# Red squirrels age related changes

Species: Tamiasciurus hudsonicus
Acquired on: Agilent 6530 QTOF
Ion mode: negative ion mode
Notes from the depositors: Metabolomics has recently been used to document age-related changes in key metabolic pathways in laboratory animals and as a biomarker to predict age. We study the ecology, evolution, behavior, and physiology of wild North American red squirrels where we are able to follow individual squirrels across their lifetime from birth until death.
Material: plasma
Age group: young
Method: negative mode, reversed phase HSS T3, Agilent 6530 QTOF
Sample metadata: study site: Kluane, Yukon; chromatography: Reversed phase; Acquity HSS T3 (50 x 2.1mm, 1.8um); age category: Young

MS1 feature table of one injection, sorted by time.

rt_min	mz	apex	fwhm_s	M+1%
22.63	657.363	1.6e3	5	59
22.63	722.382	1.5e3	5	-
22.63	726.455	1.3e3	5	39
22.63	555.359	1.3e3	3	-
22.64	808.588	5.8e3	3	50
22.64	620.356	4.4e3	3	33
22.64	430.144	3.0e3	5	-
22.64	431.166	2.4e3	3	-
22.64	451.147	2.2e3	4	-
22.64	313.171	2.0e3	5	-
22.64	505.182	1.9e3	3	-
22.64	353.144	1.7e3	3	-
22.64	492.335	1.7e3	5	-
22.64	411.229	1.7e3	4	-
22.64	610.328	1.5e3	2	-
22.64	642.378	1.3e3	3	-
22.64	954.541	1.1e3	11	-
22.65	359.177	6.5e3	3	25
22.65	464.313	5.3e3	4	-
22.65	312.172	4.9e3	13	-
22.65	401.147	4.6e3	4	34
22.65	437.193	4.4e3	4	25
22.65	430.148	2.7e3	4	-
22.65	365.247	2.7e3	2	-
22.65	439.122	2.6e3	3	-
22.65	427.166	2.3e3	4	-
22.65	687.376	2.1e3	3	-
22.65	441.125	2.0e3	3	-
22.65	381.169	1.9e3	3	-
22.65	577.423	1.9e3	4	-
22.65	455.151	1.4e3	3	-
22.65	556.319	1.4e3	3	-
22.65	639.369	1.1e3	4	-
22.66	449.149	4.6e3	5	-
22.66	686.367	2.8e3	5	-
22.66	420.118	1.9e3	4	-
22.66	375.275	1.6e3	3	-
22.66	694.415	1.4e3	4	-
22.66	670.392	1.3e3	4	-
22.67	474.173	7.0e3	4	35
22.67	892.571	6.2e3	2	52
22.67	401.291	5.6e3	3	-
22.67	488.153	3.8e3	5	39
22.67	744.372	3.2e3	4	51
22.67	594.380	3.1e3	2	-
22.67	986.615	3.0e3	3	84
22.67	940.660	1.9e3	2	-
22.67	960.565	1.8e3	3	-
22.67	913.585	1.6e3	4	51
22.67	882.544	1.3e3	3	-
22.68	654.310	5.7e3	5	-
22.68	657.511	4.7e3	3	46
22.68	827.589	1.5e3	3	-
22.68	450.300	2.9e3	3	-
22.68	964.868	2.3e3	3	-
22.68	650.514	1.2e3	6	-
22.69	506.324	2.2e3	4	-
22.69	747.571	1.5e3	5	54
22.69	355.286	1.5e3	2	-
22.69	901.588	1.4e3	3	68
22.69	740.522	1.2e3	6	63
22.70	645.370	1.2e3	3	-
22.71	283.263	2.0e3	3	25
22.71	764.568	1.8e3	4	-
22.72	561.335	5.7e3	6	-
22.72	548.297	4.6e3	4	32
22.72	587.506	3.3e3	2	-
22.72	309.204	2.4e3	3	-
22.72	414.172	1.8e3	2	-
22.72	708.652	1.4e3	8	69
22.73	850.597	7.5e3	2	53
22.73	395.222	5.9e3	3	-
22.73	476.187	5.3e3	2	-
22.73	704.340	4.3e3	2	-
22.73	659.509	3.1e3	3	-
22.73	638.357	2.2e3	3	-
22.73	698.327	2.0e3	6	-
22.73	432.162	2.0e3	2	-
22.73	299.258	1.9e3	3	-
22.73	426.302	1.6e3	3	-
22.73	965.611	1.4e3	5	-
22.73	626.322	4.6e3	4	33
22.73	734.421	3.6e3	2	64
22.73	894.584	3.2e3	2	-
22.73	967.631	2.6e3	2	96
22.73	452.312	1.9e3	5	-
22.73	490.165	1.5e3	5	-
22.73	941.628	1.4e3	3	-
22.73	733.416	1.2e3	6	-
22.74	919.632	6.8e3	2	-
22.74	403.158	6.5e3	3	29
22.74	649.512	6.4e3	6	48
22.74	943.632	4.9e3	2	78
22.74	690.397	3.2e3	3	65
22.74	685.396	2.9e3	4	-
22.74	475.289	1.2e3	5	-
22.75	361.193	5.6e3	2	-
22.75	870.584	5.6e3	3	55
22.75	341.208	5.3e3	3	-
22.75	921.642	5.2e3	2	-
